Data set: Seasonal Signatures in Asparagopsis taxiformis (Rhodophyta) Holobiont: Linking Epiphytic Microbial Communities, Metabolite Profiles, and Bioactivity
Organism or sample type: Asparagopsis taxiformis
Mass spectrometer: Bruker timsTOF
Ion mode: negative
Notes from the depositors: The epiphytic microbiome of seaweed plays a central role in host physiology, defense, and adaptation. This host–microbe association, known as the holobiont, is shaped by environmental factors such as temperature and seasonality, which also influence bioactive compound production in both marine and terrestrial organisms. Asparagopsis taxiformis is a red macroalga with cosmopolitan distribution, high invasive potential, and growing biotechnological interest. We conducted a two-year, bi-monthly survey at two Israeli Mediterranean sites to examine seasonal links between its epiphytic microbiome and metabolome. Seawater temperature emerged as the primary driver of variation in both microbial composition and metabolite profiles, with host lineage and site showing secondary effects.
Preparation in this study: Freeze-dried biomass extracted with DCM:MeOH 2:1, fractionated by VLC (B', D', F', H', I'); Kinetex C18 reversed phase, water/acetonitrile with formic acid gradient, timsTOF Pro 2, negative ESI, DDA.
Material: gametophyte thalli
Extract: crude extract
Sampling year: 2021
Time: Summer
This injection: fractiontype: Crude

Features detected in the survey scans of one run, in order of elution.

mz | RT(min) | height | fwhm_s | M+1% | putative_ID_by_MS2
583.3148 | 7.53 | 1.1e4 | 6 | 30 |
437.2898 | 7.53 | 1.1e4 | 9 | 26 |
550.3143 | 7.56 | 1.7e4 | 12 | 29 |
337.2050 | 7.56 | 1.6e4 | 6 | - |
275.2013 | 7.63 | 2.9e4 | 7 | 23 |
569.6209 | 7.63 | 1.2e4 | 28 | - |
478.2927 | 7.65 | 4.3e4 | 9 | 27 | LPE 18:1, C23H46NO7P [M-H]-
662.1502 | 7.67 | 1.1e4 | 10 | 29 |
554.3452 | 7.70 | 8.5e4 | 7 | 29 |
251.2014 | 7.70 | 4.3e4 | 9 | 18 |
297.2433 | 7.70 | 3.2e4 | 14 | 20 |
590.3090 | 7.70 | 2.1e4 | 7 | 38 |
473.2818 | 7.70 | 1.9e4 | 7 | 38 |
540.3296 | 7.70 | 1.4e4 | 7 | 27 |
528.3083 | 7.75 | 1.2e4 | 6 | 35 | LPE 22:4, C27H48NO7P [M-H]-
377.2453 | 7.75 | 1.0e4 | 5 | - |
368.3164 | 7.81 | 1.5e4 | 6 | 27 | C22H42NO3-
580.3616 | 7.84 | 2.4e4 | 8 | 31 |
609.0128 | 7.86 | 1.3e4 | 11 | 27 |
239.2016 | 7.86 | 1.2e4 | 11 | 15 |
233.1547 | 7.86 | 1.0e4 | 7 | - |
463.2828 | 7.88 | 1.1e4 | 12 | 25 |
540.3666 | 7.91 | 3.4e4 | 7 | 30 |
435.2059 | 7.91 | 1.8e4 | 6 | 49 |
306.1885 | 7.91 | 1.4e4 | 6 | - |
255.2329 | 7.93 | 1.2e5 | 12 | 18 |
504.3091 | 7.96 | 1.2e5 | 8 | 27 | LPE 20:2, C25H48NO7P [M-H]-
327.2904 | 7.96 | 7.0e4 | 7 | 19 |
227.2015 | 7.99 | 3.0e6 | 7 | 15 | C14H27O2-
301.2172 | 7.99 | 9.5e4 | 7 | 23 |
557.4960 | 7.99 | 1.8e4 | 9 | 38 |
551.3431 | 8.02 | 2.3e5 | 7 | 29 |
491.3220 | 8.02 | 2.0e5 | 7 | 28 |
537.3275 | 8.02 | 4.2e4 | 7 | 31 |
527.2991 | 8.02 | 1.7e4 | 8 | - |
592.3250 | 8.02 | 1.5e4 | 8 | 35 |
351.7801 | 8.02 | 1.4e4 | 7 | - |
353.7780 | 8.02 | 1.1e4 | 7 | - |
280.1553 | 8.05 | 2.2e4 | 6 | 18 |
530.3246 | 8.05 | 1.3e4 | 7 | 30 |
277.2173 | 8.10 | 7.3e4 | 10 | 21 |
618.3407 | 8.12 | 1.6e4 | 7 | 35 |
449.2215 | 8.24 | 2.6e4 | 7 | 51 |
461.3299 | 8.24 | 2.0e4 | 8 | 26 |
253.2171 | 8.27 | 9.8e5 | 9 | 17 |
583.5119 | 8.27 | 1.1e4 | 8 | 42 |
205.1596 | 8.29 | 1.6e5 | 7 | 16 |
281.2486 | 8.32 | 2.6e4 | 14 | 20 |
271.2278 | 8.32 | 1.3e4 | 58 | - |
506.3247 | 8.36 | 7.5e4 | 7 | 27 |
449.3299 | 8.39 | 2.3e4 | 7 | 28 |
582.3768 | 8.41 | 1.1e4 | 8 | 34 |
303.2328 | 8.44 | 3.5e5 | 7 | 22 |
456.2296 | 8.44 | 2.2e4 | 7 | 48 |
241.2172 | 8.47 | 3.9e5 | 9 | 15 |
465.3133 | 8.47 | 1.4e5 | 13 | 30 |
431.6883 | 8.47 | 1.4e4 | 7 | - |
532.3406 | 8.50 | 7.5e4 | 7 | - | LPE 22:2, C27H52NO7P [M-H]-
475.3458 | 8.53 | 8.2e4 | 9 | 26 |
353.3058 | 8.53 | 5.0e4 | 9 | 20 |
361.2331 | 8.53 | 1.3e4 | 8 | - |
279.2330 | 8.56 | 2.9e5 | 8 | 20 |
331.0564 | 8.56 | 1.7e4 | 6 | - |
538.8108 | 8.56 | 1.1e4 | 8 | - |
463.2882 | 8.60 | 2.9e4 | 8 | - |
329.2485 | 8.66 | 1.7e4 | 9 | 29 |
686.4300 | 8.69 | 1.4e4 | 9 | 45 |
267.2326 | 8.74 | 6.7e4 | 12 | 19 |
622.2366 | 8.74 | 2.0e4 | 7 | 31 |
477.3035 | 8.77 | 1.4e5 | 9 | 31 |
484.3048 | 8.77 | 2.6e4 | 7 | 30 |
351.2900 | 8.77 | 2.1e4 | 9 | 24 |
465.3053 | 8.80 | 1.1e5 | 6 | 31 |
319.2276 | 8.80 | 1.1e4 | 6 | - |
305.2483 | 8.87 | 6.6e4 | 7 | 24 |
534.3014 | 8.89 | 1.8e4 | 7 | - |
255.2326 | 8.95 | 1.4e7 | 9 | 17 |
585.5271 | 8.95 | 1.7e5 | 11 | 41 |
479.3187 | 8.95 | 1.4e5 | 7 | 31 |
729.6235 | 8.95 | 3.9e4 | 11 | 56 |
511.4718 | 8.95 | 3.3e4 | 6 | - | C32H63O4-
255.7118 | 8.95 | 3.1e4 | 6 | - |
255.4570 | 8.95 | 2.6e4 | 6 | 34 |
561.4365 | 8.95 | 2.6e4 | 9 | 45 |
255.4704 | 8.95 | 2.5e4 | 6 | - |
255.6876 | 8.95 | 2.1e4 | 6 | - |
255.7012 | 8.95 | 1.8e4 | 6 | - |
255.5706 | 8.95 | 1.4e4 | 6 | - |
255.5835 | 8.95 | 1.4e4 | 6 | - |
255.5503 | 8.95 | 1.3e4 | 6 | - |
663.5039 | 8.95 | 1.3e4 | 9 | - |
255.6027 | 8.95 | 1.3e4 | 7 | - |
255.5302 | 8.95 | 1.3e4 | 6 | - |
255.6192 | 8.95 | 1.2e4 | 6 | - |
431.3154 | 8.95 | 1.1e4 | 7 | - |
122.9694 | 8.95 | 1.1e4 | 65 | - |
445.2400 | 8.98 | 1.2e4 | 47 | - |
491.3191 | 9.02 | 7.4e4 | 7 | 34 |
785.4493 | 9.02 | 4.9e4 | 8 | 46 |
329.2878 | 9.02 | 4.7e4 | 84 | 24 |
590.4448 | 9.05 | 3.7e4 | 8 | 34 |
367.3576 | 9.05 | 1.2e4 | 39 | - |
493.3348 | 9.11 | 8.1e5 | 7 | 33 |
331.2642 | 9.14 | 4.0e4 | 7 | 24 |
281.2485 | 9.17 | 2.8e6 | 9 | 19 |
456.9527 | 9.17 | 1.6e5 | 7 | 14 |
611.5433 | 9.17 | 5.9e4 | 9 | 44 |
672.2921 | 9.17 | 1.7e4 | 21 | 30 |
755.6396 | 9.17 | 1.6e4 | 11 | 58 |
331.0565 | 9.17 | 1.5e4 | 7 | - |
655.4205 | 9.17 | 1.4e4 | 7 | - |
588.4301 | 9.20 | 2.6e4 | 8 | 40 |
447.2664 | 9.20 | 2.4e4 | 9 | 26 |
658.2766 | 9.20 | 2.0e4 | 21 | 33 |
505.3929 | 9.20 | 1.4e4 | 8 | - |
459.2667 | 9.20 | 1.4e4 | 8 | 33 |
443.2414 | 9.23 | 2.2e4 | 54 | 31 |
604.4609 | 9.27 | 3.3e4 | 8 | 41 |
695.3109 | 9.27 | 2.2e4 | 6 | - |
787.4659 | 9.27 | 2.1e4 | 8 | 43 |
563.3985 | 9.27 | 1.7e4 | 11 | - |
737.4505 | 9.30 | 3.6e5 | 8 | 43 |
604.4260 | 9.30 | 1.4e4 | 9 | 37 |
468.2881 | 9.30 | 1.3e4 | 57 | 38 |
607.4243 | 9.33 | 2.7e4 | 8 | 36 |
590.4455 | 9.33 | 2.4e4 | 8 | 38 |
307.2641 | 9.36 | 1.5e5 | 9 | 23 |
763.4652 | 9.36 | 8.7e4 | 8 | 44 |
409.2644 | 9.36 | 1.2e4 | 61 | - |
813.4807 | 9.39 | 2.0e5 | 8 | 47 |
606.4398 | 9.39 | 1.5e4 | 8 | - |
654.4755 | 9.39 | 1.4e4 | 6 | 44 |
574.4498 | 9.42 | 3.8e4 | 8 | 41 |
602.4444 | 9.42 | 1.7e4 | 11 | 43 |
269.2483 | 9.45 | 7.4e5 | 9 | 19 |
407.2648 | 9.45 | 1.1e5 | 63 | 30 |
467.2858 | 9.45 | 3.6e4 | 57 | - |
789.4803 | 9.45 | 3.4e4 | 9 | 48 |
599.5429 | 9.45 | 2.5e4 | 9 | 46 |
126.9047 | 9.49 | 1.1e6 | 203 | - |
577.4131 | 9.49 | 4.3e4 | 9 | 35 |
172.9103 | 9.49 | 3.9e4 | 34 | - |
453.2701 | 9.49 | 2.6e4 | 38 | 35 |
751.4646 | 9.49 | 2.2e4 | 8 | 42 |
596.4342 | 9.49 | 2.0e4 | 8 | 39 |
665.4391 | 9.49 | 1.3e4 | 9 | 38 |
839.4961 | 9.52 | 1.6e5 | 8 | 47 |
479.3729 | 9.52 | 3.7e4 | 8 | 32 |
975.3529 | 9.52 | 1.7e4 | 9 | 47 |
242.1759 | 9.55 | 3.0e4 | 11 | 17 |
157.1231 | 9.55 | 1.9e4 | 11 | - |
598.4491 | 9.58 | 3.6e4 | 8 | 38 |
815.4956 | 9.58 | 2.3e4 | 9 | 55 |
288.7782 | 9.58 | 1.9e4 | 36 | - |
1001.3682 | 9.58 | 1.5e4 | 9 | 53 |
295.2639 | 9.61 | 1.7e5 | 15 | 19 |
591.4288 | 9.61 | 1.6e5 | 7 | 37 |
333.2794 | 9.61 | 1.9e4 | 7 | 23 |
691.4539 | 9.61 | 1.5e4 | 9 | 38 |
765.4809 | 9.67 | 1.9e6 | 7 | 42 |
658.2760 | 9.67 | 3.2e4 | 13 | - |
672.2915 | 9.67 | 2.2e4 | 13 | 29 |
614.4448 | 9.67 | 2.0e4 | 7 | 40 |
818.3064 | 9.67 | 1.4e4 | 47 | 37 |
721.5009 | 9.70 | 2.7e5 | 9 | 41 | PG 32:0, C38H75O10P [M-H]-
632.4554 | 9.70 | 2.3e4 | 7 | 38 |
791.4965 | 9.74 | 2.6e5 | 8 | 47 |
841.5118 | 9.74 | 8.6e4 | 8 | 51 |
315.2094 | 9.74 | 1.6e4 | 15 | 23 |
600.4653 | 9.77 | 4.1e4 | 9 | 37 |
624.4652 | 9.77 | 1.1e4 | 8 | - |
561.4188 | 9.80 | 3.5e4 | 8 | 31 |
817.5119 | 9.80 | 2.5e4 | 6 | 43 |
651.4944 | 9.80 | 1.4e4 | 8 | 42 |
616.4603 | 9.83 | 1.4e5 | 8 | - |
515.4129 | 9.83 | 5.9e4 | 8 | 32 |
605.4442 | 9.83 | 3.2e4 | 9 | 36 |
779.4963 | 9.86 | 2.7e4 | 7 | 43 |
832.3219 | 9.89 | 2.0e4 | 58 | 33 |
283.2639 | 9.92 | 3.7e6 | 7 | 19 |
613.5585 | 9.92 | 1.1e5 | 9 | 45 |
757.6551 | 9.92 | 3.4e4 | 9 | 55 |
614.4814 | 9.92 | 1.3e4 | 7 | 38 |
575.4340 | 9.95 | 9.5e4 | 7 | 34 |
618.4827 | 9.95 | 6.3e4 | 89 | 42 |
589.4504 | 9.95 | 3.6e4 | 6 | 39 |
658.2761 | 9.95 | 3.6e4 | 11 | 28 |
672.2917 | 9.95 | 2.5e4 | 13 | 34 |
693.4700 | 10.02 | 4.4e4 | 11 | 43 |
309.2797 | 10.05 | 2.7e5 | 11 | 23 |
793.5123 | 10.08 | 5.3e5 | 8 | 47 |
451.2921 | 10.08 | 1.8e4 | 119 | 28 |
819.5280 | 10.11 | 1.9e5 | 8 | 46 | SQDG 34:1, C43H80O12S [M-H]-
769.4995 | 10.11 | 2.9e4 | 8 | 50 |
522.3915 | 10.11 | 2.4e4 | 116 | - |
656.4921 | 10.11 | 1.3e4 | 8 | 43 |
626.2697 | 10.11 | 1.1e4 | 15 | 30 |
741.5146 | 10.11 | 1.1e4 | 15 | 45 |
405.2855 | 10.11 | 1.0e4 | 81 | - |
719.4850 | 10.14 | 6.3e4 | 9 | 42 | PG 32:1, C38H73O10P [M-H]-
